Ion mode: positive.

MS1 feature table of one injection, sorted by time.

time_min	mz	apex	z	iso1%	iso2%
0.74	671.822	1.1e2	-	-	-
0.74	705.779	1.1e2	-	-	-
0.74	426.897	1.1e2	-	-	-
0.74	655.803	9.5e1	-	-	-
0.74	640.789	9.4e1	-	-	-
0.74	546.835	9.3e1	-	-	-
0.74	711.768	9.1e1	2	60	-
0.74	754.763	8.5e1	-	-	-
0.74	129.039	8.3e1	-	-	-
0.74	816.757	7.9e1	1	83	-
0.74	631.802	7.3e1	-	-	-
0.74	806.745	7.1e1	-	-	-
0.74	698.773	6.9e1	-	-	-
0.74	624.809	6.5e1	-	-	-
0.74	796.749	6.1e1	-	-	-
0.74	843.729	5.8e1	-	-	-
0.74	694.781	5.6e1	-	-	-
0.74	958.695	5.5e1	-	-	-
0.74	539.806	5.2e1	-	-	-
0.74	776.255	4.9e1	-	-	-
0.74	143.999	4.4e1	-	-	-
0.74	544.836	1.5e2	-	-	-
0.74	605.797	1.4e2	-	-	-
0.74	400.903	1.4e2	-	-	-
0.74	560.829	1.3e2	-	-	-
0.74	348.868	1.3e2	-	-	-
0.74	430.859	1.3e2	-	-	-
0.74	130.968	1.3e2	-	-	-
0.74	653.788	1.3e2	2	47	-
0.74	706.778	1.1e2	-	-	-
0.74	528.856	1.1e2	-	-	-
0.74	834.735	1.1e2	-	-	-
0.74	727.762	1.0e2	-	-	-
0.74	645.795	9.7e1	-	-	-
0.74	202.933	9.6e1	-	-	-
0.74	532.829	9.5e1	-	-	-
0.74	783.741	9.4e1	-	-	-
0.74	818.747	9.0e1	1	75	-
0.74	762.755	8.6e1	1	64	-
0.74	492.837	8.6e1	-	-	-
0.74	697.783	8.0e1	-	-	-
0.74	736.763	7.6e1	-	-	-
0.74	826.734	7.3e1	-	-	-
0.74	771.758	7.2e1	-	-	-
0.74	215.271	7.1e1	-	-	-
0.74	232.923	7.0e1	-	-	-
0.74	402.889	6.6e1	-	-	-
0.74	785.746	6.6e1	-	-	-
0.74	719.268	6.2e1	-	-	-
0.74	529.855	6.2e1	-	-	-
0.74	752.750	6.1e1	-	-	-
0.74	835.726	6.1e1	-	-	-
0.74	891.710	6.0e1	-	-	-
0.74	978.687	6.0e1	-	-	-
0.74	897.701	5.6e1	-	-	-
0.74	739.761	5.4e1	-	-	-
0.74	964.707	5.4e1	-	-	-
0.74	742.761	5.3e1	-	-	-
0.74	910.711	5.2e1	-	-	-
0.74	597.299	5.1e1	-	-	-
0.74	244.006	4.7e1	-	-	-
0.74	957.693	4.6e1	-	-	-
0.74	745.763	4.6e1	-	-	-
0.74	941.701	4.3e1	-	-	-
0.74	384.921	3.9e1	-	-	-
0.75	110.262	1.6e2	-	-	-
0.75	255.944	9.6e1	-	-	-
0.75	243.013	9.5e1	-	-	-
0.75	849.719	7.9e1	-	-	-
0.75	332.889	7.1e1	-	-	-
0.75	170.067	7.1e1	-	-	-
0.75	382.927	5.4e1	-	-	-
0.75	860.720	5.2e1	-	-	-
0.75	100.031	5.0e1	-	-	-
0.76	201.975	1.4e2	-	-	-
0.76	114.989	1.2e2	-	-	-
0.76	202.973	9.7e1	-	-	-
0.76	240.966	6.5e1	-	-	-
0.76	229.895	6.1e1	-	-	-
0.77	448.834	1.4e2	-	-	-
0.77	873.709	5.0e1	-	-	-
0.81	1099.533	1.0e2	-	-	-
0.81	1039.576	9.1e1	-	-	-
0.81	1382.409	8.2e1	-	-	-
0.81	1339.442	8.0e1	-	-	-
0.81	1362.427	8.0e1	-	-	-
0.81	1085.529	7.8e1	-	-	-
0.81	1256.464	7.8e1	-	-	-
0.82	956.581	1.5e2	-	-	-
0.82	972.561	1.3e2	-	-	-
0.82	592.736	1.2e2	-	-	-
0.82	1059.539	1.0e2	-	-	-
0.82	830.606	9.9e1	-	-	-
0.82	1120.529	7.5e1	-	-	-
0.83	754.675	1.6e2	-	-	-
0.83	489.779	1.5e2	-	-	-
0.83	568.740	1.5e2	-	-	-
0.83	467.789	1.3e2	-	-	-
0.83	406.802	1.2e2	-	-	-
0.83	653.720	1.1e2	-	-	-
0.83	388.827	9.5e1	-	-	-
0.84	142.977	1.2e2	-	-	-
0.84	101.950	1.1e2	-	-	-
0.84	303.850	7.0e1	-	-	-
0.85	105.110	1.5e2	-	-	-
0.85	120.066	7.7e1	-	-	-
0.85	483.914	5.3e1	-	-	-
0.85	104.409	4.7e1	-	-	-
0.85	104.356	4.3e1	-	-	-
0.85	914.656	4.2e1	-	-	-
0.85	1031.616	4.1e1	-	-	-
0.85	460.860	4.1e1	-	-	-
0.85	219.026	1.6e2	-	-	-
0.85	526.817	9.3e1	-	-	-
0.85	102.055	8.2e1	-	-	-
0.85	510.845	4.5e1	-	-	-
0.87	439.140	7.6e1	-	-	-
0.87	382.966	6.8e1	-	-	-
0.90	293.062	9.8e1	-	-	-
0.90	297.083	6.7e1	-	-	-
0.90	426.951	4.3e1	-	-	-
0.90	545.017	1.3e2	-	-	-
0.90	645.973	9.7e1	-	-	-
0.90	323.073	8.8e1	-	-	-
0.91	482.029	1.5e2	-	-	-
0.91	606.117	1.1e2	-	-	-
0.91	444.063	1.1e2	-	-	-
0.91	427.077	6.2e1	-	-	-
0.91	614.916	6.2e1	-	-	-
0.92	499.953	1.5e2	-	-	-
0.92	515.965	1.4e2	-	-	-
0.92	652.232	1.3e2	-	-	-
0.93	337.087	1.2e2	-	-	-
0.93	515.088	1.2e2	-	-	-
0.93	249.038	6.4e1	-	-	-
0.93	715.091	5.3e1	-	-	-
0.93	189.040	4.9e1	-	-	-
0.93	624.232	4.1e1	-	-	-
0.94	346.047	1.2e2	-	-	-
0.94	460.025	5.4e1	-	-	-
0.95	306.997	8.8e1	-	-	-
0.95	247.042	8.5e1	-	-	-
0.95	677.145	8.0e1	-	-	-
0.95	783.082	4.8e1	-	-	-
0.95	279.036	4.6e1	-	-	-
0.95	622.253	4.3e1	-	-	-
0.95	179.052	3.9e1	-	-	-
0.96	261.054	4.2e1	-	-	-
0.96	291.013	4.0e1	-	-	-
0.96	177.044	6.9e1	-	-	-
0.96	499.113	5.8e1	-	-	-
0.96	819.112	5.7e1	-	-	-
0.96	497.004	4.6e1	-	-	-
0.96	659.068	4.2e1	-	-	-
0.96	141.018	3.9e1	-	-	-
0.97	533.069	8.1e1	-	-	-
0.97	700.043	6.9e1	-	-	-
0.97	546.135	6.0e1	-	-	-
0.97	653.245	4.7e1	-	-	-
0.97	127.039	4.3e1	-	-	-
0.97	344.083	4.2e1	-	-	-
0.97	656.055	4.0e1	-	-	-
0.97	1018.150	3.9e1	-	-	-
0.98	462.019	1.5e2	-	-	-
0.98	836.098	1.5e2	-	-	-
0.98	980.178	1.0e2	-	-	-
0.98	802.146	1.0e2	-	-	-
0.98	838.093	8.7e1	-	-	-
0.98	804.120	8.2e1	-	-	-
0.98	244.094	7.8e1	-	-	-
0.98	998.151	7.2e1	-	-	-
0.98	482.101	6.9e1	-	-	-
0.98	124.040	6.9e1	-	-	-
0.98	664.114	6.3e1	-	-	-
0.98	624.091	6.2e1	-	-	-
0.98	968.989	5.5e1	-	-	-
0.98	497.989	5.4e1	-	-	-
0.98	585.118	5.2e1	-	-	-
0.98	641.092	4.9e1	-	-	-
0.98	951.007	4.7e1	-	-	-
0.98	491.972	4.6e1	-	-	-
0.98	249.034	4.5e1	-	-	-
0.98	360.096	4.4e1	-	-	-
0.98	182.030	3.9e1	-	-	-
0.99	332.134	1.0e2	-	-	-
0.99	533.061	8.8e1	-	-	-
0.99	377.047	7.8e1	-	-	-
0.99	256.080	7.5e1	-	-	-
0.99	482.110	6.3e1	-	-	-
0.99	146.063	6.3e1	-	-	-
0.99	702.036	4.5e1	-	-	-
0.99	443.118	4.4e1	-	-	-
0.99	535.062	4.3e1	-	-	-
1.00	493.977	1.2e2	-	-	-
1.00	610.025	4.7e1	-	-	-
1.00	499.107	4.3e1	-	-	-
1.01	297.085	5.5e1	-	-	-
1.01	281.052	5.4e1	-	-	-
1.01	230.988	1.2e2	-	-	-
1.03	160.950	6.4e1	-	-	-
1.04	110.008	4.3e1	-	-	-
1.05	201.973	1.0e2	-	-	-
1.05	343.977	3.9e1	-	-	-
1.06	343.973	3.8e1	-	-	-
1.07	182.964	4.1e1	-	-	-
1.07	110.009	5.5e1	-	-	-
1.07	203.968	4.7e1	-	-	-
1.07	185.975	4.0e1	-	-	-
1.08	100.508	3.8e1	-	-	-
1.08	298.086	3.8e1	-	-	-
1.09	310.973	4.3e1	-	-	-
1.10	186.981	9.4e1	-	-	-
1.11	271.969	7.7e1	-	-	-
1.11	227.986	4.3e1	-	-	-
1.11	203.973	3.9e1	-	-	-
1.12	158.961	4.4e1	-	-	-
1.12	273.966	4.0e1	-	-	-
1.12	117.962	4.4e1	-	-	-
1.13	113.966	6.3e1	-	-	-
1.13	190.952	6.1e1	-	-	-
1.13	187.984	5.4e1	-	-	-
1.14	306.994	6.8e1	-	-	-
1.14	336.966	3.9e1	-	-	-
1.15	250.970	4.4e1	-	-	-
1.16	322.969	1.0e2	1	21	-
1.16	396.994	1.0e2	-	-	-
1.16	172.976	8.4e1	-	-	-
1.16	185.972	6.3e1	-	-	-
1.16	450.850	5.2e1	-	-	-
1.16	446.852	4.9e1	-	-	-
1.16	321.960	4.8e1	-	-	-
1.16	149.933	4.6e1	-	-	-
1.17	229.968	1.3e2	-	-	-
1.17	321.965	6.0e1	-	-	-
1.17	454.843	4.8e1	-	-	-
1.17	291.016	4.3e1	-	-	-
1.17	448.857	4.0e1	-	-	-
1.18	396.990	1.1e2	-	-	-
1.18	277.971	1.0e2	-	-	-
1.18	238.950	8.2e1	-	-	-
1.18	169.976	6.2e1	-	-	-
1.18	317.964	4.4e1	-	-	-
1.18	157.009	3.9e1	-	-	-
1.20	183.963	3.8e1	-	-	-
1.23	543.129	4.5e1	-	-	-
1.23	543.140	5.8e1	-	-	-
1.24	281.050	1.1e2	-	-	-
1.24	177.043	8.3e1	-	-	-
1.24	271.972	7.7e1	-	-	-
1.24	339.021	4.5e1	-	-	-
1.26	186.978	1.6e2	-	-	-
1.26	101.966	1.5e2	1	12	-
1.26	158.963	7.7e1	-	-	-
1.26	223.063	4.7e1	-	-	-
1.28	114.958	1.1e2	-	-	-
1.28	297.082	8.9e1	-	-	-
1.28	125.968	4.8e1	-	-	-
1.28	384.840	3.8e1	-	-	-
1.29	182.963	8.5e1	-	-	-
1.29	116.954	5.3e1	-	-	-
1.29	383.842	3.9e1	-	-	-
1.30	481.952	8.2e1	-	-	-
1.30	243.976	5.0e1	-	-	-
1.30	149.934	4.2e1	-	-	-
1.31	348.067	1.2e2	-	-	-
1.31	277.030	1.1e2	-	-	-
1.31	341.001	5.9e1	-	-	-
1.33	169.035	7.3e1	-	-	-
1.34	147.940	6.8e1	-	-	-
1.37	187.984	3.9e1	-	-	-
1.40	380.842	4.1e1	-	-	-
1.40	150.059	6.3e1	-	-	-
1.40	294.957	4.9e1	-	-	-
1.40	271.970	3.9e1	-	-	-
1.42	142.990	8.7e1	-	-	-
1.43	128.951	6.2e1	-	-	-
1.43	125.966	5.2e1	-	-	-
1.44	179.048	1.6e2	-	-	-
1.45	340.078	7.8e1	-	-	-
1.45	233.059	5.9e1	-	-	-
1.46	287.975	5.6e1	-	-	-
1.46	116.956	4.7e1	-	-	-
1.47	289.979	1.5e2	-	-	-
1.47	117.961	6.5e1	-	-	-
1.47	277.026	5.9e1	-	-	-
1.47	482.106	5.7e1	-	-	-
1.48	440.982	4.9e1	-	-	-
1.48	123.055	4.4e1	-	-	-
1.48	129.019	4.1e1	-	-	-
1.49	147.944	7.6e1	-	-	-
1.49	201.970	5.9e1	-	-	-
1.49	100.508	5.7e1	-	-	-
1.50	139.988	9.6e1	-	-	-
1.50	291.969	9.4e1	-	-	-
1.51	116.953	5.0e1	-	-	-
1.52	358.102	3.8e1	-	-	-
1.55	361.958	4.7e1	-	-	-
1.56	277.030	7.6e1	-	-	-
1.56	297.079	7.4e1	-	-	-
1.56	497.972	5.8e1	-	-	-
1.56	233.966	4.9e1	-	-	-
1.56	378.983	4.5e1	-	-	-
1.56	251.964	4.1e1	-	-	-
1.57	411.008	1.3e2	1	32	32
1.57	491.973	1.2e2	-	-	-
1.57	196.048	1.1e2	1	13	16
1.57	476.009	7.7e1	-	-	-
1.57	146.063	6.9e1	-	-	-
1.58	169.975	1.1e2	-	-	-
1.58	358.096	9.3e1	-	-	-
1.58	414.013	6.9e1	-	-	-
1.58	178.035	6.9e1	-	-	-
1.58	476.001	6.6e1	-	-	-
1.58	496.968	4.7e1	-	-	-
1.59	196.044	1.3e2	1	11	14
1.59	497.962	6.2e1	-	-	-
1.59	183.963	4.0e1	-	-	-
1.60	452.847	4.6e1	-	-	-
1.61	147.935	5.0e1	-	-	-
1.61	253.968	4.5e1	-	-	-
1.62	182.965	7.9e1	-	-	-
1.62	149.935	5.5e1	-	-	-
1.62	224.973	9.1e1	-	-	-
1.62	171.969	5.3e1	-	-	-
1.65	231.974	9.9e1	-	-	-
1.65	450.846	5.6e1	-	-	-
1.66	454.849	6.2e1	-	-	-
1.66	217.958	5.9e1	-	-	-
1.66	183.965	5.4e1	-	-	-
1.67	211.964	1.5e2	-	-	-
1.67	382.837	3.9e1	-	-	-
1.67	326.967	1.5e2	-	-	-
1.67	223.971	3.9e1	-	-	-
1.69	297.081	8.4e1	-	-	-
1.70	185.972	9.7e1	-	-	-
1.71	147.942	6.6e1	-	-	-
1.72	281.052	6.0e1	-	-	-
1.73	149.933	4.9e1	-	-	-
1.75	386.837	3.9e1	-	-	-
1.76	270.096	1.4e2	-	-	-
1.76	124.041	7.8e1	-	-	-
1.78	341.033	5.1e1	-	-	-
1.78	382.844	3.8e1	-	-	-
1.78	297.082	7.2e1	-	-	-
1.82	312.122	4.8e1	-	-	-
1.83	125.970	4.6e1	-	-	-
1.84	165.055	1.4e2	-	-	-
1.84	136.076	7.1e1	-	-	-
1.84	101.021	6.3e1	-	-	-
1.84	171.989	7.8e1	-	-	-
1.84	213.971	7.1e1	-	-	-
1.85	307.077	4.8e1	-	-	-
1.85	166.068	4.2e1	-	-	-
1.86	241.154	4.6e1	-	-	-
1.87	125.966	5.0e1	-	-	-
1.87	380.838	4.5e1	-	-	-
1.88	383.844	4.0e1	-	-	-
1.89	114.959	8.4e1	-	-	-
1.89	154.967	8.2e1	-	-	-
1.89	128.952	6.2e1	-	-	-
1.89	130.968	4.5e1	-	-	-
1.89	116.954	4.4e1	-	-	-
1.91	133.105	6.1e1	-	-	-
1.93	268.103	8.4e1	-	-	-
1.93	149.933	5.0e1	-	-	-
1.94	158.961	1.5e2	1	14	-
1.94	149.936	4.2e1	-	-	-
1.95	507.989	8.6e1	-	-	-
1.95	138.979	8.1e1	-	-	-
1.95	182.963	7.2e1	-	-	-
1.98	147.935	6.4e1	-	-	-
2.00	297.085	5.7e1	-	-	-
2.00	133.974	3.9e1	-	-	-
2.02	140.034	7.1e1	-	-	-
2.02	382.838	4.4e1	-	-	-
2.03	147.940	5.7e1	-	-	-
2.05	186.981	1.1e2	-	-	-
2.05	297.080	5.8e1	-	-	-
2.05	177.054	4.2e1	-	-	-
2.06	133.976	3.8e1	-	-	-
2.06	117.961	1.5e2	-	-	-
2.08	113.964	9.1e1	-	-	-
2.08	137.965	5.3e1	-	-	-
2.08	100.012	4.4e1	-	-	-
2.10	178.993	5.0e1	-	-	-
2.10	281.048	4.8e1	-	-	-
2.10	262.967	4.5e1	-	-	-
2.11	342.138	9.4e1	-	-	-
2.11	149.938	6.3e1	-	-	-
2.12	147.951	1.4e2	-	-	-
2.12	180.088	8.3e1	-	-	-
2.13	399.924	1.0e2	-	-	-
2.13	199.928	9.1e1	-	-	-
2.13	282.939	8.6e1	-	-	-
2.13	249.926	4.8e1	-	-	-
2.14	289.016	1.4e2	-	-	-
2.14	378.920	1.1e2	-	-	-
2.14	258.936	9.0e1	-	-	-
2.14	290.927	8.5e1	-	-	-
2.14	486.848	6.3e1	-	-	-
